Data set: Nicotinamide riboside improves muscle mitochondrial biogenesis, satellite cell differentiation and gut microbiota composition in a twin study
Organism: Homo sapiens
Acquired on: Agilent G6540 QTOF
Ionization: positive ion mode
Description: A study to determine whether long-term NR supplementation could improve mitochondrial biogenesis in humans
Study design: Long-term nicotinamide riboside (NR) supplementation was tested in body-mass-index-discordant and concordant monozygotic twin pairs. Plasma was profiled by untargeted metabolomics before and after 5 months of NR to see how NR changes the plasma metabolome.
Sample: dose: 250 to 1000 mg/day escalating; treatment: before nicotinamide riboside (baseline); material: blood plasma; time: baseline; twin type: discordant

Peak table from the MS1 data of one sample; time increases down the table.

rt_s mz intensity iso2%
206 340.685 1.1e3 -
206 634.415 1.1e3 -
206 782.281 1.0e3 -
206 708.350 9.6e2 -
206 638.411 9.2e2 -
206 166.086 8.1e2 -
206 636.413 8.0e2 -
206 266.755 7.9e2 -
206 55.989 7.4e2 -
206 312.159 6.8e2 -
206 712.346 6.6e2 -
206 91.967 6.0e2 -
206 482.557 5.8e2 -
206 564.480 5.5e2 -
206 780.283 5.3e2 -
206 199.125 5.2e2 -
206 571.464 4.8e2 -
206 959.964 4.6e2 -
206 630.422 4.3e2 -
206 490.547 3.9e2 -
206 941.292 3.8e2 -
207 338.688 2.0e3 -
207 264.755 1.5e3 -
207 336.324 1.4e3 -
207 562.484 1.1e3 -
207 191.055 8.9e2 -
207 189.059 7.6e2 -
207 706.352 6.2e2 -
207 556.489 5.0e2 -
207 1002.080 4.7e2 -
207 226.179 3.8e2 -
207 190.823 8.6e2 -
207 414.620 7.5e2 -
207 234.223 5.4e2 -
207 258.101 4.9e2 -
208 410.623 1.5e3 -
208 414.616 5.9e2 -
208 71.037 8.1e2 -
210 548.507 3.7e2 -
211 297.243 4.8e2 -
